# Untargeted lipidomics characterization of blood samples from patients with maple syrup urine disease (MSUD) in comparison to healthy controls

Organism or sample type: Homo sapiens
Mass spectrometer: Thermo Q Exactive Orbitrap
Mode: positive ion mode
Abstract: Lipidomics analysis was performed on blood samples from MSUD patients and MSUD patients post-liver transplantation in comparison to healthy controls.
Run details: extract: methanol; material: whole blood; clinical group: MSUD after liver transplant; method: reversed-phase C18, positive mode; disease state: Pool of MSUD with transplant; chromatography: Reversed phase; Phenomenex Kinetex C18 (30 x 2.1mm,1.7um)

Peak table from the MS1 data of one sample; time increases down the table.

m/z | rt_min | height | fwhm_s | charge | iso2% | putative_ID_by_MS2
207.0148 | 0.24 | 1.2e6 | 5 | - | - |
154.0591 | 0.24 | 1.1e6 | 5 | - | - |
292.0159 | 0.24 | 1.1e6 | 4 | - | - |
140.0685 | 0.24 | 1.1e6 | 6 | - | - |
412.9623 | 0.24 | 1.1e6 | 5 | - | - |
222.9887 | 0.24 | 1.0e6 | 6 | - | - |
180.9043 | 0.24 | 1.0e6 | 9 | - | - |
201.9342 | 0.24 | 9.6e5 | 4 | - | - |
192.0150 | 0.24 | 7.3e5 | 5 | - | - |
185.0328 | 0.24 | 7.2e5 | 5 | - | - |
424.9668 | 0.24 | 6.1e5 | 7 | - | - |
428.9367 | 0.24 | 5.5e5 | 6 | - | - |
230.9437 | 0.24 | 3.7e5 | 6 | - | - |
134.1180 | 0.24 | 3.5e5 | 5 | - | - |
205.0977 | 0.24 | 3.5e5 | 6 | - | - |
156.0425 | 0.26 | 5.2e6 | 5 | - | - |
276.9023 | 0.26 | 2.5e6 | 5 | - | - |
182.0583 | 0.26 | 2.5e6 | 5 | - | - |
196.8782 | 0.26 | 2.2e6 | 9 | - | - |
192.0401 | 0.26 | 1.9e6 | 5 | - | - |
200.0688 | 0.26 | 1.9e6 | 5 | - | - |
186.9956 | 0.26 | 1.5e6 | 9 | - | - |
166.9511 | 0.26 | 1.3e6 | 5 | - | - |
152.0225 | 0.26 | 1.3e6 | 5 | - | - |
260.9285 | 0.26 | 1.1e6 | 5 | - | - |
279.1110 | 0.26 | 1.1e6 | 4 | - | - |
278.8997 | 0.26 | 1.1e6 | 6 | - | - |
176.0662 | 0.26 | 9.8e5 | 5 | - | - |
241.9984 | 0.26 | 8.9e5 | 5 | - | - |
207.9891 | 0.26 | 7.2e5 | 5 | - | - |
206.9825 | 0.26 | 7.2e5 | 4 | - | - |
241.0090 | 0.26 | 7.0e5 | 6 | - | - |
150.9772 | 0.26 | 6.9e5 | 5 | - | - |
330.9574 | 0.26 | 5.8e5 | 5 | - | - |
440.9086 | 0.26 | 5.6e5 | 5 | - | - |
226.0246 | 0.26 | 5.2e5 | 5 | - | - |
356.0464 | 0.26 | 5.1e5 | 4 | - | - |
358.9052 | 0.26 | 4.5e5 | 6 | - | - |
178.0245 | 0.26 | 4.5e5 | 4 | - | - |
448.8126 | 0.26 | 4.5e5 | 4 | - | - |
174.8962 | 0.26 | 4.4e5 | 11 | - | - |
450.8093 | 0.26 | 4.2e5 | 4 | - | - |
530.8157 | 0.26 | 4.0e5 | 4 | - | - |
314.9835 | 0.26 | 3.9e5 | 5 | - | - |
210.0122 | 0.26 | 3.9e5 | 6 | - | - |
284.9726 | 0.28 | 8.1e6 | 7 | 1 | 7 |
292.8760 | 0.28 | 5.1e6 | 6 | - | - |
294.8737 | 0.28 | 2.9e6 | 6 | - | - |
208.0141 | 0.28 | 2.4e6 | 5 | - | - |
212.8521 | 0.28 | 2.3e6 | 10 | - | - |
308.8500 | 0.28 | 1.8e6 | 7 | - | - |
366.9760 | 0.28 | 1.7e6 | 7 | 1 | - |
268.9988 | 0.28 | 1.7e6 | 10 | - | - |
472.8565 | 0.28 | 1.6e6 | 6 | 1 | 57 |
488.8303 | 0.28 | 1.4e6 | 7 | - | - |
570.8334 | 0.28 | 1.3e6 | 6 | - | - |
554.8597 | 0.28 | 1.1e6 | 6 | - | - |
258.9361 | 0.28 | 1.1e6 | 5 | - | - |
456.8824 | 0.28 | 1.1e6 | 6 | - | - |
310.8476 | 0.28 | 1.1e6 | 7 | - | - |
572.8313 | 0.28 | 9.7e5 | 6 | - | - |
372.0204 | 0.28 | 8.5e5 | 5 | - | - |
387.9942 | 0.28 | 7.6e5 | 4 | - | - |
390.8532 | 0.28 | 7.6e5 | 6 | - | - |
448.9789 | 0.28 | 6.9e5 | 6 | - | - |
374.8792 | 0.28 | 6.7e5 | 7 | - | - |
193.9984 | 0.28 | 6.7e5 | 5 | - | - |
556.8575 | 0.28 | 6.6e5 | 6 | - | - |
256.9828 | 0.28 | 6.0e5 | 5 | - | - |
636.8625 | 0.28 | 5.9e5 | 5 | - | - |
346.9313 | 0.28 | 5.8e5 | 4 | - | - |
538.8858 | 0.28 | 5.8e5 | 6 | - | - |
670.8091 | 0.28 | 5.7e5 | 6 | - | - |
214.8502 | 0.28 | 5.3e5 | 9 | - | - |
458.8798 | 0.28 | 5.3e5 | 6 | - | - |
752.8115 | 0.28 | 4.4e5 | 5 | - | - |
296.8715 | 0.28 | 4.0e5 | 6 | - | - |
392.8504 | 0.28 | 4.0e5 | 6 | - | - |
329.9723 | 0.28 | 3.9e5 | 5 | - | - |
376.8766 | 0.28 | 3.8e5 | 6 | - | - |
165.9671 | 0.28 | 3.7e5 | 5 | - | - |
210.8730 | 0.28 | 3.4e5 | 7 | - | - |
734.8393 | 0.28 | 3.4e5 | 6 | - | - |
136.9402 | 0.30 | 3.4e7 | 7 | 1 | 16 |
316.9205 | 0.30 | 2.9e7 | 6 | 1 | 23 |
218.9435 | 0.30 | 2.3e7 | 9 | 1 | 14 |
300.9465 | 0.30 | 2.0e7 | 7 | 1 | 15 |
234.9174 | 0.30 | 1.8e7 | 7 | 1 | 23 |
332.8943 | 0.30 | 1.5e7 | 6 | 1 | 29 |
398.9237 | 0.30 | 1.1e7 | 6 | 1 | 20 |
414.8975 | 0.30 | 1.1e7 | 6 | 1 | 27 |
496.9007 | 0.30 | 8.3e6 | 6 | 1 | 30 |
480.9269 | 0.30 | 6.4e6 | 6 | 1 | 24 |
512.8748 | 0.30 | 6.2e6 | 6 | 1 | 34 |
176.8755 | 0.30 | 6.0e6 | 5 | - | - |
382.9497 | 0.30 | 6.0e6 | 7 | 1 | 14 |
594.8776 | 0.30 | 5.4e6 | 6 | 1 | 36 |
202.9695 | 0.30 | 5.2e6 | 7 | 1 | 8 |
578.9038 | 0.30 | 4.5e6 | 6 | 1 | 30 |
610.8515 | 0.30 | 3.7e6 | 6 | 1 | 43 |
160.9016 | 0.30 | 3.0e6 | 5 | - | - |
464.9530 | 0.30 | 2.9e6 | 7 | 1 | 16 |
562.9299 | 0.30 | 2.7e6 | 6 | 1 | 21 |
676.8805 | 0.30 | 2.5e6 | 6 | 1 | 35 |
692.8544 | 0.30 | 2.3e6 | 6 | 1 | 41 |
430.8715 | 0.30 | 2.3e6 | 6 | 1 | 35 |
528.8487 | 0.30 | 2.0e6 | 6 | 1 | 42 |
660.9066 | 0.30 | 1.8e6 | 6 | 1 | 33 |
774.8572 | 0.30 | 1.5e6 | 6 | 1 | 44 |
274.9099 | 0.30 | 1.4e6 | 5 | - | - |
626.8253 | 0.30 | 1.3e6 | 6 | - | - |
758.8834 | 0.30 | 1.3e6 | 6 | 1 | 36 |
708.8279 | 0.30 | 1.3e6 | 6 | 1 | 58 |
178.8736 | 0.30 | 1.2e6 | 5 | - | - |
790.8308 | 0.30 | 1.2e6 | 6 | 1 | 53 |
340.8817 | 0.30 | 1.2e6 | 5 | - | - |
546.9560 | 0.30 | 9.3e5 | 6 | - | - |
490.8275 | 0.30 | 9.1e5 | 6 | - | - |
356.8556 | 0.30 | 8.5e5 | 6 | - | - |
586.8072 | 0.30 | 8.5e5 | 6 | - | - |
644.9327 | 0.30 | 7.9e5 | 6 | - | - |
588.8053 | 0.30 | 7.9e5 | 6 | - | - |
438.8588 | 0.30 | 7.7e5 | 5 | - | - |
872.8341 | 0.30 | 7.3e5 | 5 | - | - |
324.9078 | 0.30 | 7.2e5 | 5 | - | - |
856.8601 | 0.30 | 6.8e5 | 5 | - | - |
652.8362 | 0.30 | 6.8e5 | 6 | - | - |
806.8050 | 0.30 | 6.6e5 | 5 | - | - |
290.8839 | 0.30 | 6.6e5 | 5 | - | - |
628.8241 | 0.30 | 6.5e5 | 5 | - | - |
536.8360 | 0.30 | 6.3e5 | 4 | - | - |
668.8100 | 0.30 | 6.3e5 | 6 | - | - |
742.9095 | 0.30 | 6.3e5 | 6 | - | - |
618.8386 | 0.30 | 6.3e5 | 4 | - | - |
888.8079 | 0.30 | 5.6e5 | 5 | - | - |
520.8620 | 0.30 | 5.5e5 | 4 | - | - |
144.9276 | 0.30 | 5.4e5 | 5 | - | - |
422.8848 | 0.30 | 5.3e5 | 5 | - | - |
454.8326 | 0.30 | 5.2e5 | 5 | - | - |
766.7864 | 0.30 | 5.0e5 | 6 | - | - |
634.8127 | 0.30 | 5.0e5 | 4 | - | - |
654.8357 | 0.30 | 4.8e5 | 6 | - | - |
504.8042 | 0.30 | 4.8e5 | 6 | - | - |
336.8902 | 0.30 | 4.6e5 | 7 | - | - |
162.8997 | 0.30 | 4.5e5 | 5 | - | - |
750.8129 | 0.30 | 4.4e5 | 6 | - | - |
684.7837 | 0.30 | 4.3e5 | 6 | - | - |
840.8866 | 0.30 | 4.3e5 | 6 | - | - |
506.8017 | 0.30 | 4.3e5 | 6 | - | - |
954.8377 | 0.30 | 4.3e5 | 5 | - | - |
874.8326 | 0.30 | 3.9e5 | 5 | - | - |
342.8793 | 0.30 | 3.8e5 | 7 | - | - |
602.7812 | 0.30 | 3.8e5 | 6 | - | - |
732.7894 | 0.30 | 3.7e5 | 4 | - | - |
700.8421 | 0.30 | 3.5e5 | 4 | - | - |
602.8647 | 0.30 | 3.5e5 | 4 | - | - |
890.8071 | 0.30 | 3.5e5 | 5 | - | - |
516.8702 | 0.30 | 3.4e5 | 5 | - | - |
407.1834 | 0.32 | 4.5e5 | 10 | - | - |
320.9163 | 0.32 | 4.2e5 | 7 | - | - |
409.2716 | 0.34 | 5.2e5 | 25 | - | - |
439.2094 | 0.34 | 5.1e5 | 5 | - | - |
298.1780 | 0.34 | 4.0e5 | 4 | - | - |
590.2858 | 0.34 | 4.0e5 | 5 | - | - |
488.2775 | 0.34 | 3.5e5 | 5 | - | - |
351.1933 | 0.36 | 4.4e5 | 5 | - | - |
421.1988 | 0.43 | 7.5e5 | 6 | 1 | - |
453.1672 | 0.51 | 3.5e7 | 6 | 1 | 6 |
432.2381 | 0.51 | 3.9e6 | 6 | 1 | 5 |
867.3711 | 0.51 | 3.8e6 | 6 | 1 | 22 |
415.2115 | 0.53 | 7.5e6 | 10 | 1 | 4 |
473.2647 | 0.53 | 3.7e6 | 8 | 1 | 5 |
502.3163 | 0.53 | 1.1e6 | 6 | 1 | 5 |
437.1936 | 0.53 | 5.0e5 | 9 | 1 | - |
488.3006 | 0.53 | 4.1e5 | 6 | 1 | - |
225.1085 | 0.58 | 4.1e5 | 71 | 1 | 14 |
244.1394 | 0.58 | 3.8e5 | 137 | 1 | 13 |
387.1932 | 0.60 | 7.1e5 | 7 | 1 | - |
184.0820 | 0.60 | 5.9e5 | 93 | 1 | 14 |
425.1490 | 0.60 | 4.4e5 | 7 | 1 | - |
165.0511 | 0.60 | 4.3e5 | 63 | 1 | 15 |
616.1773 | 0.82 | 3.1e6 | 22 | 1 | 9 |
676.2348 | 0.84 | 9.2e5 | 21 | 1 | 11 |
372.3107 | 0.88 | 8.1e5 | 5 | 1 | - |
380.2564 | 0.99 | 2.8e6 | 8 | 1 | 3 | SPBP 18:1;O2, C18H38NO5P [M+H]+
468.3091 | 0.99 | 1.0e6 | 5 | 1 | - | LPC 14:0, C22H46NO7P [M+H]+
398.3270 | 1.01 | 6.6e5 | 7 | 1 | - |
382.2721 | 1.12 | 1.7e6 | 7 | 1 | 2 |
494.3248 | 1.12 | 1.1e6 | 7 | 1 | 4 |
424.3423 | 1.16 | 1.1e7 | 5 | 1 | 4 | C25H46NO4+
448.3424 | 1.16 | 5.3e5 | 5 | 1 | - | C27H46NO4+
524.2987 | 1.16 | 4.6e5 | 9 | 1 | - | C24H47NO9P+
568.3402 | 1.18 | 3.6e5 | 5 | 1 | - |
482.3245 | 1.20 | 7.0e5 | 5 | 1 | - |
544.3401 | 1.23 | 2.0e6 | 5 | 1 | 6 |
520.3401 | 1.25 | 8.7e6 | 5 | 1 | 5 | LPC 18:2, C26H50NO7P [M+H]+
526.2930 | 1.25 | 7.8e5 | 7 | 1 | - |
558.2959 | 1.25 | 5.4e5 | 5 | 1 | - |
542.3221 | 1.25 | 4.4e5 | 5 | 1 | - |
502.2930 | 1.27 | 5.1e6 | 5 | 1 | 5 |
